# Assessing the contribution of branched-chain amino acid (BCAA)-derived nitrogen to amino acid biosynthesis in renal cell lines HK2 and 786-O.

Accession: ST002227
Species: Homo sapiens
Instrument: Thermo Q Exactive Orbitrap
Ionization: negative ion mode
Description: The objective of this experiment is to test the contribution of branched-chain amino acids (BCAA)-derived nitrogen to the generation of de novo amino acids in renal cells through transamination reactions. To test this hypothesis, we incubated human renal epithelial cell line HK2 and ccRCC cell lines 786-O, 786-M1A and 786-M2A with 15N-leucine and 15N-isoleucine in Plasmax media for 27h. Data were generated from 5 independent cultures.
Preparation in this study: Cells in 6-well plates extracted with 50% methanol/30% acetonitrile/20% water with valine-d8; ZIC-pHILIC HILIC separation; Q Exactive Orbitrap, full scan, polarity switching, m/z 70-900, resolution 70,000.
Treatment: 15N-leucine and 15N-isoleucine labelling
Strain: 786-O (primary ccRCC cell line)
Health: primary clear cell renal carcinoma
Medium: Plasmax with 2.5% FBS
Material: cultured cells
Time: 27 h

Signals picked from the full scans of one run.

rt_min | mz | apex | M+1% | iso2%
12.89 | 336.887 | 2.3e5 | - | -
12.89 | 117.055 | 7.7e4 | - | -
12.89 | 296.819 | 7.3e4 | - | -
12.89 | 742.066 | 6.0e4 | - | -
12.89 | 596.778 | 5.2e4 | - | -
12.91 | 138.019 | 5.9e5 | - | -
12.91 | 576.804 | 9.9e4 | - | -
12.91 | 127.040 | 7.5e4 | - | -
12.94 | 354.838 | 4.7e5 | - | -
12.94 | 125.900 | 2.4e5 | - | -
12.94 | 554.822 | 1.6e5 | - | -
12.94 | 254.875 | 9.0e4 | - | -
12.94 | 212.834 | 8.5e4 | - | -
12.94 | 219.166 | 7.1e4 | - | -
12.94 | 450.828 | 7.0e4 | - | -
12.94 | 548.805 | 6.5e4 | - | -
12.94 | 207.014 | 5.6e4 | - | -
12.96 | 414.804 | 6.3e4 | - | -
12.98 | 138.970 | 5.9e5 | - | -
12.98 | 94.993 | 1.1e5 | - | -
12.98 | 358.869 | 8.5e4 | - | -
12.98 | 570.787 | 5.8e4 | - | -
12.98 | 240.143 | 5.1e4 | - | -
12.98 | 166.040 | 4.8e4 | - | -
13.00 | 238.910 | 1.6e5 | - | -
13.00 | 186.964 | 1.3e5 | - | -
13.00 | 249.170 | 1.0e5 | - | -
13.00 | 480.981 | 9.3e4 | - | -
13.00 | 92.025 | 9.3e4 | - | -
13.00 | 478.827 | 6.4e4 | - | -
13.00 | 472.809 | 6.4e4 | - | -
13.02 | 88.988 | 3.5e5 | - | -
13.02 | 402.994 | 3.2e5 | - | -
13.02 | 282.962 | 2.2e5 | - | -
13.02 | 236.023 | 1.2e5 | - | -
13.02 | 289.067 | 9.9e4 | - | -
13.02 | 403.991 | 8.7e4 | - | -
13.02 | 338.066 | 5.7e4 | - | -
13.04 | 129.019 | 6.1e5 | - | -
13.04 | 94.030 | 9.0e4 | - | -
13.04 | 598.785 | 4.8e4 | - | -
13.06 | 371.538 | 4.1e5 | 38 | -
13.08 | 103.999 | 5.9e5 | - | -
13.08 | 744.083 | 2.3e5 | 47 | -
13.08 | 284.910 | 1.4e5 | - | -
13.08 | 127.897 | 1.1e5 | - | -
13.08 | 223.028 | 7.9e4 | - | -
13.10 | 125.900 | 2.5e5 | - | -
13.10 | 282.953 | 1.7e5 | - | -
13.10 | 96.966 | 1.5e5 | - | -
13.10 | 254.903 | 1.2e5 | - | -
13.10 | 86.025 | 7.9e4 | - | -
13.12 | 111.008 | 4.5e5 | - | -
13.12 | 85.029 | 4.3e5 | - | -
13.12 | 209.030 | 1.5e5 | - | -
13.12 | 158.009 | 7.5e4 | - | -
13.12 | 314.895 | 5.5e4 | - | -
13.14 | 588.074 | 1.3e5 | - | -
13.14 | 93.019 | 1.2e5 | - | -
13.14 | 118.942 | 1.2e5 | - | -
13.14 | 194.927 | 9.8e4 | - | -
13.14 | 216.918 | 8.2e4 | - | -
13.14 | 272.914 | 5.1e4 | - | -
13.17 | 154.965 | 6.7e5 | - | -
13.17 | 507.989 | 2.3e5 | - | -
13.17 | 174.937 | 2.3e5 | - | -
13.17 | 125.900 | 2.0e5 | - | -
13.17 | 196.885 | 1.5e5 | - | -
13.17 | 228.920 | 9.9e4 | - | -
13.17 | 430.826 | 9.1e4 | - | -
13.17 | 625.945 | 7.0e4 | - | -
13.17 | 270.925 | 6.3e4 | - | -
13.17 | 275.088 | 5.6e4 | - | -
13.17 | 306.907 | 5.2e4 | - | -
13.17 | 185.988 | 5.1e4 | - | -
13.17 | 330.891 | 4.8e4 | - | -
13.19 | 85.029 | 4.2e5 | - | -
13.19 | 367.018 | 2.6e5 | - | -
13.19 | 611.144 | 1.7e5 | 54 | 34
13.19 | 264.942 | 1.5e5 | - | -
13.19 | 252.914 | 8.3e4 | - | -
13.19 | 334.838 | 7.3e4 | - | -
13.19 | 368.014 | 6.5e4 | - | -
13.19 | 309.101 | 5.6e4 | - | -
13.21 | 264.951 | 1.5e5 | - | -
13.21 | 353.849 | 9.8e4 | - | -
13.21 | 305.068 | 9.2e4 | 50 | -
13.21 | 324.918 | 8.9e4 | - | -
13.21 | 527.972 | 8.3e4 | - | -
13.21 | 348.902 | 7.7e4 | - | -
13.21 | 263.974 | 6.9e4 | - | -
13.21 | 603.964 | 5.9e4 | - | -
13.21 | 350.900 | 5.2e4 | - | -
13.21 | 174.954 | 5.1e4 | - | -
13.23 | 116.928 | 6.6e5 | - | -
13.23 | 275.871 | 2.3e5 | - | -
13.23 | 266.900 | 2.1e5 | - | -
13.23 | 244.952 | 1.9e5 | - | -
13.23 | 96.977 | 1.8e5 | - | -
13.23 | 352.967 | 7.1e4 | - | -
13.23 | 508.989 | 6.0e4 | - | -
13.23 | 334.957 | 4.9e4 | - | -
13.25 | 247.057 | 2.2e5 | - | -
13.25 | 276.072 | 8.4e4 | - | -
13.25 | 276.869 | 7.5e4 | - | -
13.25 | 229.046 | 5.6e4 | - | -
13.25 | 226.941 | 5.6e4 | - | -
13.27 | 322.929 | 1.0e5 | - | -
13.27 | 261.072 | 8.8e4 | - | -
13.27 | 244.170 | 5.0e4 | - | -
13.27 | 254.991 | 4.7e4 | - | -
13.29 | 527.954 | 4.4e5 | 47 | 29
13.29 | 263.475 | 1.5e5 | - | -
13.29 | 248.054 | 8.6e4 | - | -
13.29 | 219.186 | 8.2e4 | - | -
13.29 | 116.934 | 4.6e4 | - | -
13.29 | 176.943 | 4.6e4 | - | -
13.31 | 88.988 | 3.6e5 | - | -
13.33 | 87.008 | 1.4e5 | - | -
13.33 | 348.912 | 5.8e4 | - | -
13.33 | 241.059 | 5.0e4 | - | -
13.33 | 176.895 | 4.7e4 | - | -
13.35 | 352.849 | 4.0e5 | - | -
13.35 | 140.071 | 6.1e4 | - | -
13.38 | 274.056 | 1.1e5 | - | -
13.38 | 543.934 | 6.2e4 | 24 | -
13.38 | 408.878 | 5.1e4 | - | -
13.40 | 312.890 | 2.0e5 | - | -
13.40 | 94.993 | 1.4e5 | - | -
13.40 | 335.101 | 7.1e4 | - | -
13.40 | 390.868 | 5.6e4 | - | -
13.40 | 253.923 | 5.5e4 | - | -
13.40 | 210.972 | 5.0e4 | - | -
13.40 | 195.991 | 4.7e4 | - | -
13.42 | 133.014 | 8.5e5 | - | -
13.42 | 105.936 | 6.2e5 | - | -
13.42 | 103.999 | 5.9e5 | - | -
13.42 | 88.988 | 3.5e5 | - | -
13.42 | 125.900 | 2.2e5 | - | -
13.42 | 78.919 | 1.9e5 | - | -
13.42 | 330.901 | 1.7e5 | 19 | -
13.42 | 87.008 | 1.3e5 | - | -
13.42 | 189.040 | 7.9e4 | - | -
13.42 | 340.930 | 5.6e4 | - | -
13.42 | 262.953 | 5.1e4 | - | -
13.44 | 154.965 | 6.6e5 | - | -
13.44 | 402.010 | 1.0e5 | - | -
13.44 | 428.836 | 5.6e4 | - | -
13.46 | 180.066 | 6.9e4 | - | -
13.46 | 290.967 | 6.5e4 | - | -
13.46 | 288.949 | 6.0e4 | - | -
13.48 | 80.917 | 1.7e5 | - | -
13.48 | 262.056 | 1.0e5 | - | -
13.48 | 194.082 | 8.9e4 | - | -
13.48 | 232.046 | 5.3e4 | - | -
13.48 | 216.830 | 4.6e4 | - | -
13.50 | 87.008 | 1.7e5 | - | -
13.52 | 133.014 | 8.1e5 | 7 | -
13.52 | 123.902 | 6.8e5 | - | -
13.52 | 129.092 | 6.1e5 | - | -
13.52 | 105.936 | 5.8e5 | - | -
13.52 | 118.951 | 3.1e5 | - | -
13.52 | 194.901 | 1.3e5 | - | -
13.52 | 126.905 | 8.8e4 | - | -
13.52 | 402.832 | 5.0e4 | - | -
13.52 | 500.809 | 4.6e4 | - | -
13.55 | 95.980 | 2.9e5 | - | -
13.55 | 94.993 | 1.6e5 | - | -
13.55 | 198.954 | 8.8e4 | - | -
13.55 | 264.160 | 6.0e4 | - | -
13.55 | 239.128 | 4.8e4 | - | -
13.57 | 604.069 | 1.7e5 | 26 | -
13.57 | 205.035 | 1.6e5 | - | -
13.57 | 372.970 | 6.7e4 | - | -
13.57 | 209.009 | 5.2e4 | - | -
13.59 | 172.957 | 5.7e5 | - | -
13.61 | 191.048 | 1.4e5 | - | -
13.61 | 191.008 | 1.0e5 | - | -
13.63 | 99.926 | 1.1e5 | - | -
13.63 | 380.850 | 8.3e4 | - | -
13.63 | 189.076 | 5.2e4 | - | -
13.65 | 133.014 | 8.1e5 | - | -
13.65 | 107.934 | 3.5e5 | - | -
13.65 | 191.029 | 2.4e5 | - | -
13.65 | 147.030 | 2.3e5 | - | -
13.65 | 76.970 | 2.2e5 | - | -
13.65 | 80.917 | 2.1e5 | - | -
13.65 | 294.993 | 1.3e5 | - | -
13.65 | 175.024 | 9.3e4 | - | -
13.65 | 191.004 | 6.2e4 | - | -
13.65 | 191.000 | 5.1e4 | - | -
13.65 | 178.844 | 4.6e4 | - | -
13.67 | 84.009 | 7.5e5 | - | -
13.67 | 103.999 | 5.5e5 | - | -
13.67 | 125.900 | 1.7e5 | - | -
13.67 | 330.861 | 1.2e5 | - | -
13.67 | 191.044 | 1.2e5 | - | -
13.67 | 180.842 | 4.8e4 | - | -
13.70 | 85.029 | 2.7e5 | - | -
13.70 | 350.860 | 2.6e5 | 29 | -
